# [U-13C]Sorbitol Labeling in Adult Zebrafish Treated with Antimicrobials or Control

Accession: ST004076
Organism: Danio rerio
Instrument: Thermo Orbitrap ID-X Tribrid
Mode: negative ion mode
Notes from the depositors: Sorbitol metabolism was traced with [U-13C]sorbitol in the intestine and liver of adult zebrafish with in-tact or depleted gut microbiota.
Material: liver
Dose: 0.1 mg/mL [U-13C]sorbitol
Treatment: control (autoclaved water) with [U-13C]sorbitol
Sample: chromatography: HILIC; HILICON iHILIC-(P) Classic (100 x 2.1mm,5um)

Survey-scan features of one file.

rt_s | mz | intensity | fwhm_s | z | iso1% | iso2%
964 | 248.975 | 3.7e3 | 4 | - | - | -
964 | 174.968 | 3.2e3 | 25 | - | - | -
966 | 174.965 | 4.7e3 | 10 | - | - | -
966 | 135.045 | 3.2e3 | 16 | - | - | -
966 | 125.900 | 4.4e4 | 13 | - | - | -
966 | 76.970 | 3.5e3 | 19 | - | - | -
967 | 78.959 | 3.1e4 | 13 | - | - | -
967 | 121.031 | 6.0e3 | 10 | - | - | -
967 | 149.945 | 3.2e3 | 6 | - | - | -
969 | 119.037 | 9.8e3 | 11 | - | - | -
969 | 82.041 | 3.0e3 | 4 | - | - | -
969 | 173.423 | 2.9e3 | 17 | - | - | -
969 | 116.036 | 2.9e3 | 5 | - | - | -
969 | 78.959 | 2.6e4 | 3 | - | - | -
969 | 174.952 | 1.7e4 | 12 | - | - | -
970 | 174.964 | 8.0e3 | 7 | - | - | -
972 | 94.981 | 3.3e4 | 3 | - | - | -
972 | 248.975 | 3.6e3 | 5 | - | - | -
972 | 174.966 | 3.3e3 | 18 | - | - | -
975 | 121.031 | 5.4e3 | 3 | - | - | -
976 | 82.041 | 4.7e3 | 2 | - | - | -
976 | 127.898 | 4.2e3 | 8 | - | - | -
977 | 78.959 | 3.0e4 | 5 | - | - | -
978 | 155.002 | 8.9e4 | 15 | - | - | -
978 | 121.031 | 5.4e3 | 8 | - | - | -
979 | 120.038 | 1.8e4 | 22 | - | - | -
983 | 125.900 | 3.8e4 | 7 | - | - | -
984 | 248.975 | 3.7e3 | 6 | - | - | -
984 | 173.424 | 3.0e3 | 19 | - | - | -
984 | 82.041 | 3.6e3 | 5 | - | - | -
985 | 174.965 | 5.7e3 | 25 | - | - | -
986 | 156.948 | 4.7e3 | 34 | - | - | -
986 | 88.041 | 3.4e3 | 5 | - | - | -
987 | 103.040 | 3.4e4 | 143 | - | - | -
987 | 78.959 | 2.8e4 | 7 | - | - | -
987 | 110.024 | 3.0e3 | 60 | - | - | -
988 | 174.952 | 1.4e4 | 4 | - | - | -
988 | 119.037 | 1.3e4 | 10 | - | - | -
988 | 141.020 | 1.1e4 | 25 | - | - | -
989 | 416.867 | 4.6e3 | 55 | - | - | -
990 | 116.072 | 1.1e4 | 97 | - | - | -
990 | 75.009 | 4.9e3 | 7 | - | - | -
990 | 99.007 | 3.6e3 | 5 | - | - | -
990 | 243.011 | 4.0e3 | 9 | - | - | -
991 | 173.423 | 3.0e3 | 8 | - | - | -
992 | 147.030 | 3.4e3 | 19 | - | - | -
993 | 174.952 | 1.5e4 | 10 | - | - | -
993 | 88.041 | 3.0e3 | 4 | - | - | -
993 | 78.959 | 2.8e4 | 5 | - | - | -
993 | 121.031 | 6.5e3 | 7 | - | - | -
995 | 182.989 | 1.1e5 | 15 | 1 | 2 | -
995 | 125.900 | 4.0e4 | 8 | - | - | -
996 | 78.959 | 2.8e4 | 3 | - | - | -
996 | 99.020 | 3.9e3 | 4 | - | - | -
997 | 173.424 | 2.9e3 | 8 | - | - | -
997 | 68.996 | 4.5e4 | 10 | - | - | -
998 | 78.959 | 2.3e4 | 4 | - | - | -
1000 | 125.900 | 3.9e4 | 4 | - | - | -
1001 | 151.043 | 3.1e3 | 26 | - | - | -
1002 | 112.052 | 4.1e3 | 5 | - | - | -
1003 | 174.952 | 1.4e4 | 6 | - | - | -
1004 | 272.926 | 3.5e3 | 7 | - | - | -
1005 | 125.900 | 3.1e4 | 3 | - | - | -
1006 | 112.999 | 8.9e3 | 6 | - | - | -
1006 | 121.031 | 6.4e3 | 4 | - | - | -
1007 | 125.900 | 3.7e4 | 5 | - | - | -
1008 | 120.038 | 2.2e4 | 24 | - | - | -
1008 | 173.423 | 3.1e3 | 10 | - | - | -
1008 | 82.041 | 3.7e3 | 11 | - | - | -
1008 | 88.041 | 2.9e3 | 7 | - | - | -
1010 | 78.958 | 3.9e3 | 7 | - | - | -
1011 | 156.950 | 3.0e3 | 65 | - | - | -
1011 | 78.959 | 3.0e4 | 10 | - | - | -
1011 | 99.007 | 3.3e3 | 6 | - | - | -
1012 | 121.031 | 6.6e3 | 28 | - | - | -
1012 | 109.041 | 3.0e3 | 5 | - | - | -
1014 | 201.027 | 4.6e3 | 11 | - | - | -
1015 | 256.949 | 2.9e3 | 7 | - | - | -
1015 | 174.966 | 2.9e3 | 11 | - | - | -
1016 | 174.952 | 1.5e4 | 11 | - | - | -
1016 | 99.007 | 5.9e3 | 2 | - | - | -
1017 | 111.020 | 3.3e3 | 9 | - | - | -
1018 | 78.959 | 2.7e4 | 5 | - | - | -
1018 | 112.052 | 5.8e3 | 10 | - | - | -
1021 | 116.934 | 1.2e4 | 132 | - | - | -
1021 | 283.266 | 3.4e3 | 5 | - | - | -
1022 | 73.029 | 2.7e4 | 60 | - | - | -
1022 | 173.424 | 3.1e3 | 15 | - | - | -
1023 | 78.959 | 2.9e4 | 5 | - | - | -
1025 | 119.037 | 1.3e4 | 14 | - | - | -
1025 | 243.011 | 4.4e3 | 4 | - | - | -
1026 | 78.959 | 2.4e4 | 3 | - | - | -
1026 | 151.043 | 3.0e3 | 17 | - | - | -
1027 | 78.959 | 2.8e4 | 2 | - | - | -
1027 | 99.008 | 3.8e3 | 2 | - | - | -
1030 | 120.038 | 1.7e4 | 11 | - | - | -
1031 | 121.031 | 4.7e3 | 10 | - | - | -
1032 | 114.020 | 3.0e3 | 3 | - | - | -
1033 | 176.962 | 5.3e3 | 5 | - | - | -
1034 | 174.952 | 1.6e4 | 4 | - | - | -
1036 | 173.424 | 3.0e3 | 4 | - | - | -
1037 | 78.959 | 2.9e4 | 10 | - | - | -
1038 | 120.038 | 1.8e4 | 5 | - | - | -
1038 | 174.952 | 1.6e4 | 5 | - | - | -
1038 | 99.007 | 5.2e3 | 4 | - | - | -
1038 | 119.037 | 1.2e4 | 13 | - | - | -
1040 | 125.900 | 3.2e4 | 7 | - | - | -
1040 | 78.959 | 2.7e4 | 4 | - | - | -
1040 | 111.020 | 3.4e3 | 8 | - | - | -
1040 | 124.041 | 3.0e3 | 4 | - | - | -
1040 | 99.020 | 5.7e3 | 9 | - | - | -
1040 | 270.103 | 3.9e3 | 4 | - | - | -
1041 | 112.999 | 1.0e4 | 4 | - | - | -
1041 | 174.991 | 4.0e3 | 13 | - | - | -
1042 | 174.966 | 3.5e3 | 16 | - | - | -
1042 | 173.424 | 3.0e3 | 16 | - | - | -
1043 | 78.959 | 2.3e4 | 2 | - | - | -
1043 | 151.043 | 3.9e3 | 3 | - | - | -
1043 | 88.041 | 3.3e3 | 7 | - | - | -
1046 | 174.952 | 1.1e4 | 5 | - | - | -
1047 | 125.900 | 4.2e4 | 7 | - | - | -
1047 | 76.970 | 3.1e3 | 18 | - | - | -
1047 | 78.959 | 2.8e4 | 4 | - | - | -
1047 | 151.043 | 3.2e3 | 5 | - | - | -
1048 | 101.061 | 2.9e3 | 8 | - | - | -
1049 | 78.959 | 2.2e4 | 3 | - | - | -
1050 | 120.038 | 1.8e4 | 2 | - | - | -
1050 | 112.999 | 8.7e3 | 13 | - | - | -
1050 | 109.041 | 3.3e3 | 14 | - | - | -
1052 | 94.981 | 4.4e4 | 83 | - | - | -
1052 | 196.976 | 5.5e3 | 11 | - | - | -
1053 | 243.011 | 4.3e3 | 6 | - | - | -
1054 | 88.004 | 3.8e3 | 4 | - | - | -
1054 | 272.926 | 2.8e3 | 3 | - | - | -
1055 | 73.029 | 2.8e4 | 51 | - | - | -
1055 | 101.025 | 6.8e3 | 7 | - | - | -
1056 | 124.041 | 4.0e3 | 5 | - | - | -
1057 | 125.900 | 4.1e4 | 5 | - | - | -
1057 | 78.959 | 2.4e4 | 3 | - | - | -
1057 | 174.951 | 1.2e4 | 5 | - | - | -
1058 | 99.007 | 9.2e3 | 4 | - | - | -
1060 | 106.041 | 4.2e3 | 5 | - | - | -
1060 | 155.002 | 9.2e4 | 27 | 1 | 1 | 2
1060 | 125.900 | 3.8e4 | 8 | - | - | -
1060 | 120.038 | 2.0e4 | 8 | 1 | 7 | -
1060 | 121.031 | 6.0e3 | 16 | - | - | -
1061 | 114.936 | 4.7e4 | 81 | - | - | -
1062 | 78.959 | 2.1e4 | 5 | - | - | -
1063 | 174.952 | 1.2e4 | 2 | - | - | -
1063 | 99.007 | 3.8e3 | 2 | - | - | -
1064 | 121.031 | 4.6e3 | 5 | - | - | -
1065 | 68.996 | 3.0e3 | 14 | - | - | -
1066 | 120.038 | 1.7e4 | 7 | - | - | -
1068 | 174.952 | 1.3e4 | 7 | - | - | -
1068 | 131.036 | 2.9e3 | 8 | - | - | -
1069 | 78.959 | 2.7e4 | 17 | - | - | -
1069 | 320.062 | 1.1e4 | 9 | - | - | -
1070 | 125.900 | 4.2e4 | 7 | - | - | -
1070 | 87.003 | 3.4e3 | 7 | - | - | -
1070 | 120.038 | 1.6e4 | 2 | - | - | -
1070 | 174.965 | 4.8e3 | 4 | - | - | -
1071 | 119.036 | 1.2e4 | 7 | - | - | -
1072 | 98.025 | 4.3e3 | 44 | - | - | -
1073 | 130.060 | 2.9e3 | 8 | - | - | -
1073 | 118.993 | 1.9e4 | 33 | - | - | -
1073 | 112.052 | 1.3e4 | 10 | - | - | -
1074 | 103.040 | 2.7e4 | 4 | - | - | -
1074 | 96.970 | 3.8e3 | 5 | - | - | -
1076 | 112.999 | 1.2e4 | 26 | - | - | -
1076 | 248.975 | 3.1e3 | 5 | - | - | -
1077 | 99.007 | 5.2e3 | 7 | - | - | -
1078 | 125.900 | 3.4e4 | 3 | - | - | -
1078 | 243.011 | 3.7e3 | 4 | - | - | -
1079 | 174.991 | 4.7e3 | 79 | - | - | -
1079 | 207.955 | 3.4e3 | 11 | - | - | -
1079 | 173.423 | 3.1e3 | 11 | - | - | -
1080 | 88.041 | 3.4e3 | 6 | - | - | -
1081 | 174.952 | 1.3e4 | 4 | - | - | -
1081 | 117.020 | 5.2e3 | 10 | - | - | -
1081 | 124.041 | 3.9e3 | 5 | 1 | 17 | -
1082 | 201.027 | 4.8e3 | 4 | - | - | -
1082 | 157.124 | 3.5e3 | 8 | - | - | -
1084 | 125.900 | 3.8e4 | 7 | - | - | -
1084 | 121.031 | 6.4e3 | 7 | - | - | -
1084 | 78.959 | 2.4e4 | 5 | - | - | -
1085 | 174.952 | 1.2e4 | 9 | - | - | -
1086 | 103.040 | 3.8e4 | 23 | - | - | -
1087 | 125.900 | 3.2e4 | 5 | - | - | -
1087 | 174.951 | 1.2e4 | 3 | - | - | -
1087 | 101.061 | 3.6e3 | 4 | - | - | -
1087 | 121.031 | 6.9e3 | 12 | - | - | -
1090 | 112.999 | 1.1e4 | 49 | - | - | -
1091 | 125.900 | 4.0e4 | 7 | - | - | -
1091 | 119.037 | 1.4e4 | 22 | - | - | -
1091 | 78.959 | 2.3e4 | 4 | - | - | -
1091 | 147.030 | 3.9e3 | 7 | - | - | -
1092 | 130.060 | 3.0e3 | 10 | - | - | -
1093 | 78.959 | 2.4e4 | 5 | - | - | -
1094 | 73.029 | 2.6e4 | 22 | 1 | 2 | -
1096 | 120.038 | 1.9e4 | 8 | - | - | -
1096 | 68.996 | 4.7e4 | 3 | - | - | -
1096 | 122.025 | 2.9e3 | 3 | - | - | -
1097 | 248.975 | 3.8e3 | 5 | - | - | -
1098 | 114.936 | 4.8e4 | 14 | - | - | -
1098 | 125.900 | 4.7e4 | 13 | - | - | -
1098 | 174.966 | 3.3e3 | 19 | - | - | -
1099 | 99.007 | 4.2e3 | 2 | - | - | -
1099 | 174.950 | 4.8e3 | 10 | - | - | -
1100 | 78.959 | 2.6e4 | 7 | - | - | -
1100 | 68.996 | 4.2e4 | 4 | - | - | -
1102 | 116.072 | 1.2e4 | 58 | - | - | -
1103 | 117.019 | 8.3e3 | 198 | - | - | -
1103 | 174.952 | 1.4e4 | 7 | - | - | -
1103 | 270.103 | 2.9e3 | 4 | - | - | -
1104 | 120.038 | 1.9e4 | 2 | - | - | -
1104 | 201.027 | 4.8e3 | 4 | - | - | -
1104 | 130.061 | 3.1e3 | 5 | - | - | -
1104 | 173.423 | 3.1e3 | 22 | - | - | -
1105 | 68.996 | 4.2e4 | 2 | - | - | -
1106 | 120.038 | 2.5e4 | 5 | - | - | -
1106 | 155.002 | 8.9e4 | 32 | - | - | -
1106 | 88.041 | 3.5e3 | 6 | - | - | -
1107 | 121.031 | 7.1e3 | 5 | - | - | -
1108 | 82.041 | 3.2e3 | 2 | - | - | -
1110 | 117.019 | 6.6e3 | 4 | - | - | -
1111 | 124.041 | 2.9e3 | 3 | - | - | -
1112 | 112.052 | 1.0e4 | 5 | - | - | -
1112 | 101.025 | 6.9e3 | 5 | - | - | -
1113 | 121.031 | 7.6e3 | 5 | - | - | -
1113 | 78.959 | 1.9e4 | 2 | - | - | -
1113 | 201.027 | 4.9e3 | 9 | - | - | -
1114 | 240.895 | 5.5e3 | 11 | - | - | -
1115 | 436.838 | 7.5e3 | 13 | - | - | -
1115 | 121.031 | 6.9e3 | 5 | - | - | -
1116 | 260.873 | 8.9e3 | 14 | - | - | -
1117 | 125.900 | 3.8e4 | 13 | - | - | -
1117 | 78.959 | 2.6e4 | 5 | - | - | -
1117 | 158.925 | 3.3e3 | 5 | - | - | -
1117 | 173.424 | 3.0e3 | 5 | - | - | -
1117 | 114.936 | 4.3e4 | 5 | - | - | -
1117 | 174.952 | 1.0e4 | 2 | - | - | -
1118 | 414.856 | 7.0e3 | 13 | - | - | -
1119 | 174.952 | 1.4e4 | 3 | - | - | -
1119 | 238.885 | 4.8e3 | 11 | - | - | -
1119 | 99.007 | 3.0e3 | 3 | - | - | -
1120 | 458.820 | 3.3e3 | 13 | - | - | -
1120 | 89.026 | 3.0e3 | 13 | - | - | -
1121 | 121.031 | 6.2e3 | 10 | 1 | 13 | -
1122 | 78.959 | 2.2e4 | 2 | - | - | -
1122 | 283.266 | 3.5e3 | 7 | - | - | -
1122 | 248.975 | 2.9e3 | 7 | - | - | -
1123 | 112.052 | 8.8e3 | 7 | - | - | -
1123 | 113.989 | 4.1e3 | 4 | 1 | 16 | -
1123 | 73.029 | 2.7e4 | 39 | - | - | -
1125 | 124.041 | 2.8e3 | 6 | - | - | -
1125 | 201.027 | 4.1e3 | 6 | - | - | -
1126 | 147.030 | 3.5e3 | 26 | - | - | -
1128 | 125.900 | 4.0e4 | 7 | 1 | 2 | -
1128 | 119.032 | 2.9e3 | 2 | - | - | -
1129 | 118.993 | 2.1e4 | 70 | - | - | -
1129 | 99.020 | 3.0e3 | 7 | - | - | -
1131 | 75.009 | 1.8e4 | 14 | - | - | -
1132 | 174.952 | 1.2e4 | 5 | - | - | -
1132 | 128.011 | 2.9e3 | 5 | - | - | -
1132 | 88.004 | 3.4e3 | 5 | - | - | -
1133 | 78.959 | 2.2e4 | 6 | - | - | -
1133 | 141.020 | 8.1e3 | 20 | - | - | -
1136 | 151.043 | 3.4e3 | 46 | - | - | -
1137 | 114.936 | 5.3e4 | 23 | - | - | -
1137 | 155.002 | 8.7e4 | 39 | - | - | -
1138 | 111.020 | 2.9e3 | 7 | - | - | -
1140 | 78.959 | 2.3e4 | 10 | - | - | -
1140 | 174.952 | 1.4e4 | 10 | - | - | -
1140 | 88.004 | 3.2e3 | 4 | - | - | -
1140 | 121.031 | 7.1e3 | 17 | - | - | -
1141 | 125.900 | 3.7e4 | 9 | - | - | -
1141 | 82.041 | 3.6e3 | 13 | - | - | -
1141 | 130.087 | 2.5e4 | 183 | - | - | -
1141 | 243.011 | 3.4e3 | 5 | - | - | -
1142 | 99.008 | 2.9e3 | 7 | - | - | -
1143 | 68.996 | 4.5e4 | 4 | - | - | -
1145 | 174.952 | 1.3e4 | 7 | - | - | -
1146 | 130.060 | 3.4e3 | 9 | - | - | -
1152 | 78.959 | 1.7e4 | 4 | - | - | -
1152 | 101.061 | 3.0e3 | 10 | - | - | -
1152 | 88.004 | 2.9e3 | 8 | - | - | -
1153 | 78.959 | 2.2e4 | 10 | - | - | -
1153 | 120.038 | 2.2e4 | 8 | - | - | -
1154 | 125.900 | 4.2e4 | 13 | - | - | -
1154 | 121.031 | 7.2e3 | 6 | - | - | -
1155 | 128.036 | 3.8e3 | 6 | - | - | -
1156 | 147.030 | 3.1e3 | 19 | - | - | -
1157 | 111.020 | 3.5e3 | 14 | - | - | -
1159 | 174.952 | 1.3e4 | 4 | - | - | -
1159 | 238.893 | 5.1e3 | 5 | - | - | -
1161 | 125.900 | 3.9e4 | 9 | - | - | -
1164 | 120.038 | 1.9e4 | 13 | - | - | -
1164 | 87.009 | 3.1e3 | 4 | - | - | -
1165 | 125.900 | 4.5e4 | 4 | - | - | -
1165 | 179.046 | 3.8e3 | 44 | - | - | -
